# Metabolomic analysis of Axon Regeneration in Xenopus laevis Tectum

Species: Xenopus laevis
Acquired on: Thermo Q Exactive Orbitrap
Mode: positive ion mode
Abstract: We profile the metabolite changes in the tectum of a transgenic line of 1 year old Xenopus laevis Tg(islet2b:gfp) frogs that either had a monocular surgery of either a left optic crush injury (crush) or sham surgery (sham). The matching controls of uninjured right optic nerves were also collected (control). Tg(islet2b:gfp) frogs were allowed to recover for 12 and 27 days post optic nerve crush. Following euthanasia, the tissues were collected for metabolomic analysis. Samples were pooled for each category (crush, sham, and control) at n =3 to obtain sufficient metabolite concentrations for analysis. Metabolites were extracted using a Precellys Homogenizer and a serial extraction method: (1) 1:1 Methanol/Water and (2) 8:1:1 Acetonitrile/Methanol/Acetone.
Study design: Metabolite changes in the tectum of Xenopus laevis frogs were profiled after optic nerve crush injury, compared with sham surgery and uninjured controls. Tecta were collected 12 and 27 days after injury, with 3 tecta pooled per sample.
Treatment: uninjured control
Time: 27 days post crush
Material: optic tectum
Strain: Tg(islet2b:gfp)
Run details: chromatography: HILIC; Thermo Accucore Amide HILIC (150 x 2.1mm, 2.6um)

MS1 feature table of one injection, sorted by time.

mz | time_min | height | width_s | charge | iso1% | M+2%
105.042 | 8.86 | 2.5e5 | 3 | 1 | 5 | -
104.107 | 8.86 | 1.3e5 | 3 | 1 | 9 | -
284.330 | 8.89 | 4.3e5 | 6 | 1 | 22 | -
113.107 | 8.89 | 2.9e5 | 4 | 1 | 7 | -
273.166 | 8.89 | 1.2e5 | 6 | 1 | 13 | -
105.042 | 9.08 | 2.8e5 | 6 | - | - | -
284.330 | 9.08 | 2.7e5 | 4 | 1 | 21 | 2
104.107 | 9.08 | 2.2e5 | 4 | 1 | 6 | -
113.107 | 9.08 | 2.2e5 | 4 | 1 | 7 | -
105.042 | 9.15 | 3.0e5 | 3 | 1 | 4 | -
74.097 | 9.28 | 1.5e5 | 4 | 1 | 3 | -
102.092 | 9.28 | 1.3e5 | 3 | - | - | -
113.107 | 9.28 | 1.0e5 | 3 | 1 | 7 | -
105.042 | 9.43 | 1.8e5 | 4 | 1 | 10 | -
105.042 | 9.52 | 2.8e5 | 4 | - | - | -
284.330 | 9.52 | 1.4e5 | 4 | 1 | 20 | -
113.107 | 9.52 | 1.2e5 | 4 | 1 | 9 | -
113.107 | 9.63 | 3.0e5 | 4 | 1 | 6 | -
74.097 | 9.63 | 2.9e5 | 5 | 1 | 4 | -
284.330 | 9.63 | 2.6e5 | 4 | 1 | 19 | -
102.092 | 9.63 | 2.2e5 | 5 | 1 | 6 | -
83.061 | 9.63 | 1.8e5 | 4 | 1 | 5 | -
79.990 | 9.63 | 1.4e5 | 4 | 1 | 2 | 8
208.039 | 9.63 | 1.4e5 | 5 | 1 | 7 | -
227.033 | 9.63 | 1.1e5 | 5 | 1 | 5 | -
105.042 | 9.71 | 5.1e5 | 4 | - | - | -
104.107 | 9.77 | 2.3e5 | 6 | - | - | -
284.330 | 9.77 | 1.6e5 | 4 | 1 | 20 | -
113.107 | 9.77 | 1.4e5 | 4 | - | - | -
74.097 | 9.89 | 1.3e5 | 4 | - | - | -
105.042 | 9.90 | 1.5e5 | 4 | - | - | -
105.042 | 9.94 | 6.0e5 | 8 | - | - | -
83.061 | 10.01 | 1.4e5 | 3 | - | - | -
79.990 | 10.01 | 1.3e5 | 3 | - | - | -
284.330 | 10.01 | 1.1e5 | 3 | 1 | 21 | -
102.092 | 10.55 | 2.3e5 | 4 | - | - | -
113.107 | 10.55 | 1.8e5 | 4 | 1 | 5 | -
83.061 | 10.55 | 1.2e5 | 4 | - | - | -
284.330 | 10.55 | 1.1e5 | 4 | 1 | 19 | -
102.092 | 10.74 | 2.4e5 | 4 | - | - | -
208.039 | 10.74 | 1.1e5 | 6 | - | - | -
102.091 | 10.79 | 2.3e5 | 5 | - | - | -
284.330 | 10.79 | 1.4e5 | 3 | 1 | 21 | 2
74.097 | 10.81 | 2.5e5 | 3 | 1 | 5 | -
113.107 | 10.81 | 2.3e5 | 4 | 1 | 7 | -
105.042 | 10.86 | 9.7e5 | 4 | - | - | -
104.107 | 10.86 | 4.4e5 | 4 | - | - | -
105.042 | 10.99 | 1.0e5 | 4 | 1 | 4 | -
284.330 | 11.00 | 1.3e5 | 4 | 1 | 21 | -
104.107 | 11.23 | 1.6e5 | 4 | 1 | 6 | -
284.330 | 11.30 | 1.5e5 | 6 | 1 | 21 | -
208.039 | 11.30 | 1.1e5 | 6 | - | - | -
83.061 | 11.42 | 2.9e5 | 3 | - | - | -
113.107 | 11.42 | 2.9e5 | 4 | - | - | -
284.330 | 11.42 | 1.6e5 | 3 | 1 | 20 | -
208.039 | 11.42 | 1.2e5 | 3 | - | - | -
104.107 | 11.60 | 1.9e5 | 5 | - | - | -
104.107 | 11.70 | 2.1e5 | 6 | - | - | -
74.097 | 11.70 | 1.5e5 | 13 | - | - | -
102.091 | 11.79 | 3.4e5 | 4 | 1 | 8 | -
113.107 | 11.79 | 3.3e5 | 4 | 1 | 8 | -
83.061 | 11.79 | 2.0e5 | 3 | 1 | 7 | -
113.107 | 11.82 | 4.3e5 | 4 | 1 | 7 | -
83.061 | 11.82 | 3.2e5 | 3 | 1 | 4 | -
79.990 | 11.82 | 1.5e5 | 5 | - | - | -
273.166 | 11.82 | 1.2e5 | 5 | 1 | 12 | -
86.097 | 11.82 | 1.2e5 | 5 | 1 | 6 | -
111.092 | 11.82 | 1.1e5 | 4 | 1 | 8 | -
102.091 | 11.96 | 3.9e5 | 4 | 1 | 5 | -
83.061 | 11.96 | 3.6e5 | 4 | 1 | 4 | -
113.107 | 11.96 | 3.1e5 | 3 | - | - | -
79.990 | 11.96 | 1.5e5 | 4 | 1 | 3 | 9
83.061 | 12.02 | 2.4e5 | 5 | - | - | -
79.990 | 12.02 | 1.0e5 | 3 | - | - | -
284.330 | 12.07 | 5.3e5 | 10 | 1 | 20 | 2
113.107 | 12.07 | 2.2e5 | 8 | 1 | 9 | -
167.154 | 12.07 | 1.0e5 | 5 | 1 | 12 | -
102.091 | 12.09 | 1.5e5 | 6 | - | - | -
83.061 | 12.26 | 6.2e5 | 4 | 1 | 4 | -
113.107 | 12.26 | 5.3e5 | 5 | - | - | -
102.128 | 12.26 | 3.1e5 | 4 | 1 | 8 | -
79.990 | 12.26 | 3.0e5 | 4 | - | - | -
86.097 | 12.26 | 2.9e5 | 4 | 1 | 5 | -
88.112 | 12.26 | 1.7e5 | 4 | 1 | 5 | -
111.092 | 12.26 | 1.6e5 | 4 | 1 | 6 | -
75.100 | 12.26 | 1.3e5 | 4 | - | - | -
100.112 | 12.26 | 1.1e5 | 4 | 1 | 6 | -
95.061 | 12.26 | 1.0e5 | 4 | - | - | -
97.076 | 12.26 | 1.0e5 | 4 | - | - | -
74.097 | 12.30 | 9.6e5 | 5 | - | - | -
74.097 | 12.31 | 2.9e5 | 6 | - | - | -
74.097 | 12.35 | 3.9e5 | 8 | - | - | -
100.112 | 12.42 | 2.7e5 | 4 | - | - | -
273.166 | 12.43 | 1.1e6 | 4 | 1 | 15 | -
332.330 | 12.43 | 9.9e5 | 5 | 1 | 26 | -
102.128 | 12.43 | 9.7e5 | 4 | 1 | 6 | -
298.309 | 12.43 | 8.6e5 | 5 | 1 | 19 | -
304.299 | 12.43 | 7.8e5 | 5 | 1 | 18 | -
256.299 | 12.43 | 7.0e5 | 5 | 1 | 18 | -
282.315 | 12.43 | 6.6e5 | 5 | 1 | 18 | 10
279.092 | 12.43 | 6.0e5 | 5 | 1 | 18 | -
88.112 | 12.43 | 5.8e5 | 5 | 1 | 10 | -
87.092 | 12.43 | 5.5e5 | 4 | - | - | -
300.325 | 12.43 | 5.5e5 | 5 | 1 | 22 | -
217.104 | 12.43 | 5.4e5 | 4 | - | - | -
111.092 | 12.43 | 4.9e5 | 4 | 1 | 9 | -
313.197 | 12.43 | 4.9e5 | 5 | 1 | 10 | -
352.181 | 12.43 | 4.9e5 | 5 | 1 | 26 | -
255.156 | 12.43 | 4.0e5 | 4 | 1 | 12 | -
118.123 | 12.43 | 3.2e5 | 5 | - | - | -
95.061 | 12.43 | 3.0e5 | 5 | - | - | -
305.156 | 12.43 | 2.9e5 | 4 | - | - | -
125.107 | 12.43 | 2.9e5 | 4 | 1 | 3 | -
324.150 | 12.43 | 2.8e5 | 5 | 1 | 33 | -
261.130 | 12.43 | 2.8e5 | 4 | 1 | 14 | -
337.145 | 12.43 | 2.8e5 | 5 | 1 | 21 | -
97.076 | 12.43 | 2.7e5 | 5 | - | - | -
360.361 | 12.43 | 2.5e5 | 5 | 1 | 32 | -
331.208 | 12.43 | 2.2e5 | 4 | 1 | 9 | -
222.169 | 12.43 | 2.0e5 | 5 | - | - | -
296.294 | 12.43 | 2.0e5 | 5 | 1 | 15 | -
115.123 | 12.43 | 2.0e5 | 4 | - | - | -
146.117 | 12.43 | 1.9e5 | 6 | - | - | -
215.125 | 12.43 | 1.8e5 | 5 | 1 | 11 | -
576.409 | 12.43 | 1.7e5 | 5 | 1 | 26 | -
532.383 | 12.43 | 1.7e5 | 5 | 1 | 25 | -
121.016 | 12.43 | 1.7e5 | 5 | - | - | -
336.273 | 12.43 | 1.6e5 | 5 | 1 | 16 | -
493.312 | 12.43 | 1.5e5 | 5 | - | - | -
139.123 | 12.43 | 1.4e5 | 5 | 1 | 5 | -
318.291 | 12.43 | 1.4e5 | 5 | 1 | 29 | 26
103.095 | 12.43 | 1.4e5 | 5 | - | - | -
349.182 | 12.43 | 1.3e5 | 4 | - | - | -
620.435 | 12.43 | 1.3e5 | 5 | 1 | 32 | -
346.309 | 12.43 | 1.3e5 | 5 | - | - | -
158.154 | 12.43 | 1.3e5 | 5 | - | - | -
141.138 | 12.43 | 1.3e5 | 4 | - | - | -
296.242 | 12.43 | 1.3e5 | 5 | - | - | -
114.128 | 12.43 | 1.3e5 | 4 | - | - | -
81.045 | 12.43 | 1.2e5 | 5 | - | - | -
116.107 | 12.43 | 1.2e5 | 5 | - | - | -
250.201 | 12.43 | 1.2e5 | 5 | - | - | -
153.138 | 12.43 | 1.2e5 | 5 | - | - | -
208.039 | 12.43 | 1.1e5 | 4 | - | - | -
228.268 | 12.43 | 1.1e5 | 5 | - | - | -
449.286 | 12.43 | 1.1e5 | 5 | - | - | -
167.154 | 12.45 | 4.7e5 | 5 | 1 | 12 | -
196.205 | 12.45 | 3.0e5 | 4 | 1 | 13 | -
144.982 | 12.45 | 3.0e5 | 4 | 1 | 4 | 54
182.190 | 12.45 | 2.9e5 | 4 | 1 | 11 | -
203.175 | 12.45 | 2.2e5 | 5 | 1 | 15 | -
308.242 | 12.45 | 2.1e5 | 5 | - | - | -
130.159 | 12.45 | 2.1e5 | 5 | 1 | 12 | -
263.088 | 12.45 | 1.6e5 | 5 | 1 | 27 | -
353.144 | 12.45 | 1.6e5 | 5 | 1 | 27 | -
256.175 | 12.45 | 1.3e5 | 4 | - | - | -
240.180 | 12.45 | 1.2e5 | 5 | - | - | -
106.086 | 12.45 | 1.2e5 | 4 | - | - | -
300.201 | 12.45 | 1.1e5 | 5 | - | - | -
119.118 | 12.45 | 1.1e5 | 5 | - | - | -
279.092 | 12.54 | 8.6e5 | 6 | 1 | 18 | -
144.982 | 12.54 | 4.0e5 | 4 | 1 | 4 | 45
79.990 | 12.54 | 2.8e5 | 3 | - | - | -
203.175 | 12.54 | 2.8e5 | 6 | 1 | 12 | -
215.125 | 12.54 | 2.7e5 | 5 | - | - | -
250.201 | 12.54 | 2.2e5 | 4 | 1 | 9 | -
240.180 | 12.54 | 1.9e5 | 5 | 1 | 13 | -
336.273 | 12.54 | 1.4e5 | 6 | - | - | -
256.175 | 12.54 | 1.0e5 | 5 | - | - | -
119.118 | 12.56 | 1.4e5 | 6 | - | - | -
282.315 | 12.57 | 1.0e6 | 5 | 1 | 19 | -
256.299 | 12.57 | 9.9e5 | 5 | 1 | 16 | -
102.128 | 12.57 | 9.7e5 | 4 | 1 | 6 | -
88.112 | 12.57 | 8.7e5 | 4 | - | - | -
167.154 | 12.57 | 8.2e5 | 5 | 1 | 11 | 4
300.325 | 12.57 | 7.5e5 | 5 | 1 | 22 | -
87.092 | 12.57 | 7.5e5 | 4 | - | - | -
313.197 | 12.57 | 5.3e5 | 5 | 1 | 20 | -
75.100 | 12.57 | 4.6e5 | 4 | - | - | -
111.092 | 12.57 | 4.5e5 | 4 | - | - | -
95.061 | 12.57 | 4.4e5 | 4 | - | - | -
217.104 | 12.57 | 4.3e5 | 5 | - | - | -
100.112 | 12.57 | 4.1e5 | 4 | - | - | -
360.361 | 12.57 | 3.8e5 | 5 | 1 | 33 | -
305.156 | 12.57 | 3.7e5 | 4 | - | - | -
261.130 | 12.57 | 3.5e5 | 5 | - | - | -
118.123 | 12.57 | 3.4e5 | 5 | - | - | -
353.144 | 12.57 | 3.2e5 | 5 | 1 | 26 | -
255.156 | 12.57 | 3.1e5 | 5 | - | - | -
337.145 | 12.57 | 3.0e5 | 5 | - | - | -
196.205 | 12.57 | 3.0e5 | 5 | - | - | -
146.117 | 12.57 | 2.9e5 | 5 | - | - | -
125.107 | 12.57 | 2.7e5 | 5 | - | - | -
308.242 | 12.57 | 2.6e5 | 5 | - | - | -
296.294 | 12.57 | 2.3e5 | 5 | 1 | 26 | -
106.046 | 12.57 | 2.3e5 | 4 | - | - | -
97.076 | 12.57 | 2.3e5 | 4 | - | - | -
115.123 | 12.57 | 2.3e5 | 4 | - | - | -
130.159 | 12.57 | 2.3e5 | 5 | - | - | -
263.088 | 12.57 | 2.2e5 | 5 | - | - | -
182.190 | 12.57 | 2.2e5 | 5 | 1 | 14 | -
331.208 | 12.57 | 2.1e5 | 4 | - | - | -
81.045 | 12.57 | 2.1e5 | 4 | - | - | -
532.383 | 12.57 | 2.0e5 | 5 | - | - | -
576.409 | 12.57 | 1.9e5 | 5 | - | - | -
493.312 | 12.57 | 1.7e5 | 4 | 1 | 22 | -
121.016 | 12.57 | 1.7e5 | 4 | - | - | -
620.435 | 12.57 | 1.7e5 | 5 | 1 | 48 | -
300.201 | 12.57 | 1.7e5 | 5 | - | - | -
318.291 | 12.57 | 1.6e5 | 5 | - | - | -
346.309 | 12.57 | 1.6e5 | 5 | - | - | -
153.138 | 12.57 | 1.6e5 | 5 | - | - | -
488.357 | 12.57 | 1.5e5 | 5 | - | - | -
349.182 | 12.57 | 1.4e5 | 5 | - | - | -
312.289 | 12.57 | 1.4e5 | 5 | - | - | -
141.138 | 12.57 | 1.4e5 | 4 | - | - | -
139.123 | 12.57 | 1.4e5 | 5 | - | - | -
116.107 | 12.57 | 1.4e5 | 5 | - | - | -
158.154 | 12.57 | 1.3e5 | 5 | - | - | -
344.227 | 12.57 | 1.3e5 | 5 | 1 | 23 | -
537.338 | 12.57 | 1.3e5 | 4 | 1 | 42 | -
114.128 | 12.57 | 1.3e5 | 5 | - | - | -
664.461 | 12.57 | 1.3e5 | 5 | 1 | 48 | -
74.072 | 12.57 | 1.2e5 | 4 | - | - | -
277.113 | 12.57 | 1.2e5 | 6 | - | - | -
270.278 | 12.57 | 1.2e5 | 5 | - | - | -
280.299 | 12.57 | 1.2e5 | 5 | - | - | -
330.314 | 12.57 | 1.2e5 | 5 | - | - | -
449.286 | 12.57 | 1.2e5 | 4 | - | - | -
553.312 | 12.57 | 1.1e5 | 5 | 1 | 45 | -
123.079 | 12.57 | 1.1e5 | 5 | - | - | -
641.364 | 12.57 | 1.1e5 | 4 | - | - | -
708.487 | 12.57 | 1.1e5 | 5 | - | - | -
318.278 | 12.57 | 1.1e5 | 5 | - | - | -
302.283 | 12.57 | 1.1e5 | 5 | - | - | -
597.338 | 12.57 | 1.0e5 | 4 | - | - | -
279.092 | 12.64 | 1.1e6 | 4 | - | - | -
304.299 | 12.64 | 1.1e6 | 4 | 1 | 22 | -
167.154 | 12.64 | 9.7e5 | 4 | 1 | 10 | -
256.299 | 12.64 | 9.5e5 | 4 | - | - | -
217.104 | 12.64 | 5.5e5 | 4 | 1 | 9 | -
313.198 | 12.64 | 5.1e5 | 4 | - | - | -
144.982 | 12.64 | 4.3e5 | 4 | - | - | -
261.130 | 12.64 | 3.8e5 | 4 | - | - | -
118.123 | 12.64 | 3.6e5 | 4 | - | - | -
360.361 | 12.64 | 3.5e5 | 4 | - | - | -
196.205 | 12.64 | 3.5e5 | 4 | 1 | 12 | -
146.117 | 12.64 | 3.5e5 | 4 | 1 | 8 | -
353.144 | 12.64 | 3.3e5 | 4 | 1 | 23 | -
305.156 | 12.64 | 3.3e5 | 4 | - | - | -
255.156 | 12.64 | 3.3e5 | 4 | - | - | -
263.088 | 12.64 | 3.1e5 | 4 | 1 | 17 | -
308.242 | 12.64 | 2.8e5 | 4 | 1 | 16 | -
125.107 | 12.64 | 2.5e5 | 4 | - | - | -
130.159 | 12.64 | 2.5e5 | 4 | - | - | -
182.190 | 12.64 | 2.4e5 | 4 | 1 | 15 | -
576.409 | 12.64 | 2.0e5 | 4 | 1 | 36 | -
283.318 | 12.64 | 2.0e5 | 4 | - | - | -
139.123 | 12.64 | 1.9e5 | 4 | - | - | -
153.138 | 12.64 | 1.9e5 | 4 | - | - | -
146.980 | 12.64 | 1.9e5 | 4 | - | - | -
349.182 | 12.64 | 1.7e5 | 4 | - | - | -
346.309 | 12.64 | 1.7e5 | 4 | 1 | 33 | -
318.291 | 12.64 | 1.6e5 | 4 | - | - | -
300.201 | 12.64 | 1.6e5 | 4 | - | - | -
493.312 | 12.64 | 1.5e5 | 4 | - | - | -
277.113 | 12.64 | 1.5e5 | 4 | 1 | 19 | -
226.951 | 12.64 | 1.5e5 | 4 | - | - | -
331.208 | 12.64 | 1.4e5 | 4 | 1 | 18 | -
664.461 | 12.64 | 1.2e5 | 4 | - | - | -
330.314 | 12.64 | 1.2e5 | 4 | - | - | -
581.364 | 12.64 | 1.1e5 | 8 | - | - | -
132.102 | 12.64 | 1.1e5 | 4 | - | - | -
393.208 | 12.64 | 1.1e5 | 9 | - | - | -
251.185 | 12.64 | 1.1e5 | 4 | - | - | -
141.138 | 12.64 | 1.0e5 | 4 | - | - | -
270.315 | 12.64 | 1.0e5 | 4 | - | - | -
597.338 | 12.64 | 1.0e5 | 4 | - | - | -
449.286 | 12.64 | 1.0e5 | 9 | - | - | -
105.110 | 12.70 | 1.1e6 | 3 | - | - | -
282.315 | 12.70 | 9.9e5 | 3 | - | - | -
352.181 | 12.70 | 8.6e5 | 3 | 1 | 24 | -
79.990 | 12.70 | 8.3e5 | 3 | - | - | -
300.325 | 12.70 | 6.9e5 | 4 | 1 | 20 | -
324.150 | 12.70 | 5.4e5 | 3 | 1 | 28 | -
203.175 | 12.70 | 4.2e5 | 7 | 1 | 13 | -
111.092 | 12.70 | 4.1e5 | 3 | 1 | 5 | -
100.112 | 12.70 | 3.6e5 | 3 | - | - | -
215.125 | 12.70 | 3.2e5 | 3 | - | - | -
337.145 | 12.70 | 2.9e5 | 3 | - | - | -
296.294 | 12.70 | 2.8e5 | 3 | 1 | 20 | -
103.095 | 12.70 | 2.8e5 | 3 | - | - | -
95.061 | 12.70 | 2.4e5 | 4 | - | - | -
250.200 | 12.70 | 2.3e5 | 3 | 1 | 10 | -
97.076 | 12.70 | 2.1e5 | 4 | - | - | -
81.045 | 12.70 | 2.0e5 | 3 | - | - | -
286.337 | 12.70 | 1.9e5 | 4 | - | - | -
296.242 | 12.70 | 1.9e5 | 3 | 1 | 15 | -
119.118 | 12.70 | 1.7e5 | 4 | - | - | -
240.180 | 12.70 | 1.7e5 | 3 | - | - | -
222.169 | 12.70 | 1.7e5 | 3 | - | - | -
106.046 | 12.70 | 1.7e5 | 3 | - | - | -
280.096 | 12.70 | 1.6e5 | 3 | - | - | -
312.288 | 12.70 | 1.6e5 | 3 | - | - | -
257.302 | 12.70 | 1.6e5 | 4 | - | - | -
87.092 | 12.70 | 1.6e5 | 3 | - | - | -
620.435 | 12.70 | 1.5e5 | 4 | 1 | 38 | -
87.100 | 12.70 | 1.4e5 | 5 | - | - | -
532.382 | 12.70 | 1.4e5 | 3 | 1 | 30 | -
123.079 | 12.70 | 1.4e5 | 3 | - | - | -
116.107 | 12.70 | 1.4e5 | 4 | - | - | -
193.133 | 12.70 | 1.3e5 | 4 | - | - | -
537.338 | 12.70 | 1.3e5 | 8 | - | - | -
158.153 | 12.70 | 1.3e5 | 3 | - | - | -
344.227 | 12.70 | 1.3e5 | 3 | - | - | -
280.299 | 12.70 | 1.2e5 | 4 | - | - | -
270.278 | 12.70 | 1.2e5 | 7 | - | - | -
488.356 | 12.70 | 1.1e5 | 3 | - | - | -
114.128 | 12.70 | 1.1e5 | 3 | - | - | -
314.304 | 12.70 | 1.1e5 | 4 | - | - | -
268.211 | 12.70 | 1.0e5 | 3 | - | - | -
256.175 | 12.70 | 1.0e5 | 3 | - | - | -
318.278 | 12.70 | 1.0e5 | 3 | - | - | -
212.149 | 12.70 | 1.0e5 | 4 | - | - | -
105.042 | 12.71 | 9.2e5 | 4 | - | - | -
102.091 | 12.71 | 8.8e5 | 4 | - | - | -
86.097 | 12.71 | 3.8e5 | 4 | - | - | -
104.107 | 12.77 | 7.4e5 | 7 | - | - | -
300.325 | 12.82 | 1.1e6 | 4 | 1 | 21 | -
352.181 | 12.82 | 1.0e6 | 4 | 1 | 23 | -
79.990 | 12.82 | 7.3e5 | 4 | - | - | -
75.100 | 12.82 | 7.2e5 | 4 | - | - | -
324.150 | 12.82 | 6.4e5 | 4 | 1 | 21 | -
95.061 | 12.82 | 5.7e5 | 4 | - | - | -
217.104 | 12.82 | 5.4e5 | 4 | 1 | 7 | -
146.117 | 12.82 | 5.1e5 | 4 | 1 | 8 | -
100.112 | 12.82 | 5.0e5 | 3 | 1 | 7 | -
360.361 | 12.82 | 5.0e5 | 4 | 1 | 26 | -
313.197 | 12.82 | 4.8e5 | 4 | 1 | 10 | -
353.144 | 12.82 | 4.5e5 | 4 | 1 | 20 | -
296.294 | 12.82 | 4.5e5 | 4 | 1 | 18 | -
111.092 | 12.82 | 4.3e5 | 4 | 1 | 7 | -
263.088 | 12.82 | 4.2e5 | 4 | 1 | 15 | -
203.175 | 12.82 | 4.2e5 | 4 | 1 | 12 | -
118.123 | 12.82 | 4.1e5 | 4 | - | - | -
261.130 | 12.82 | 3.7e5 | 4 | 1 | 9 | -
130.159 | 12.82 | 3.1e5 | 4 | 1 | 10 | -
305.156 | 12.82 | 3.1e5 | 4 | 1 | 12 | -
144.982 | 12.82 | 3.1e5 | 4 | - | - | -
103.095 | 12.82 | 3.0e5 | 4 | - | - | -
125.107 | 12.82 | 2.8e5 | 4 | 1 | 7 | -
81.045 | 12.82 | 2.8e5 | 4 | - | - | -
337.145 | 12.82 | 2.7e5 | 4 | 1 | 17 | -
255.156 | 12.82 | 2.7e5 | 4 | 1 | 14 | -
196.205 | 12.82 | 2.7e5 | 4 | 1 | 14 | -
277.113 | 12.82 | 2.6e5 | 4 | 1 | 15 | -
153.138 | 12.82 | 2.6e5 | 4 | - | - | -
346.309 | 12.82 | 2.3e5 | 4 | 1 | 28 | -
116.107 | 12.82 | 2.2e5 | 4 | - | - | -
312.289 | 12.82 | 2.2e5 | 4 | 1 | 20 | -
123.079 | 12.82 | 2.2e5 | 4 | - | - | -
215.125 | 12.82 | 2.2e5 | 4 | - | - | -
308.242 | 12.82 | 2.1e5 | 4 | 1 | 15 | -
576.409 | 12.82 | 2.1e5 | 4 | 1 | 34 | -
318.291 | 12.82 | 2.1e5 | 4 | - | - | -
87.100 | 12.82 | 2.1e5 | 4 | - | - | -
532.383 | 12.82 | 2.0e5 | 4 | 1 | 28 | -
280.299 | 12.82 | 2.0e5 | 4 | - | - | -
119.118 | 12.82 | 1.9e5 | 4 | - | - | -
182.190 | 12.82 | 1.9e5 | 4 | 1 | 11 | -
139.123 | 12.82 | 1.9e5 | 4 | - | - | -
106.046 | 12.82 | 1.9e5 | 4 | - | - | -
270.278 | 12.82 | 1.8e5 | 4 | - | - | -
74.072 | 12.82 | 1.8e5 | 4 | - | - | -
493.312 | 12.82 | 1.8e5 | 4 | - | - | -
331.208 | 12.82 | 1.7e5 | 4 | - | - | -
620.435 | 12.82 | 1.7e5 | 4 | 1 | 42 | -
318.278 | 12.82 | 1.7e5 | 4 | 1 | 19 | -
240.180 | 12.82 | 1.7e5 | 4 | - | - | -
250.201 | 12.82 | 1.5e5 | 4 | - | - | -
296.242 | 12.82 | 1.5e5 | 4 | - | - | -
314.304 | 12.82 | 1.5e5 | 4 | 1 | 21 | -
158.154 | 12.82 | 1.5e5 | 4 | - | - | -
114.128 | 12.82 | 1.5e5 | 4 | - | - | -
300.201 | 12.82 | 1.4e5 | 4 | - | - | -
222.169 | 12.82 | 1.4e5 | 4 | - | - | -
336.273 | 12.82 | 1.4e5 | 4 | 1 | 23 | -
132.102 | 12.82 | 1.4e5 | 4 | - | - | -
537.338 | 12.82 | 1.4e5 | 4 | 1 | 24 | -
349.182 | 12.82 | 1.4e5 | 4 | - | - | -
342.336 | 12.82 | 1.4e5 | 4 | - | - | -
193.133 | 12.82 | 1.4e5 | 4 | - | - | -
302.283 | 12.82 | 1.4e5 | 4 | - | - | -
597.338 | 12.82 | 1.4e5 | 4 | - | - | -
330.314 | 12.82 | 1.4e5 | 4 | - | - | -
344.227 | 12.82 | 1.4e5 | 4 | 1 | 16 | -
488.357 | 12.82 | 1.3e5 | 4 | 1 | 29 | -
268.211 | 12.82 | 1.3e5 | 4 | - | - | -
228.268 | 12.82 | 1.2e5 | 4 | - | - | -
388.253 | 12.82 | 1.2e5 | 4 | - | - | -
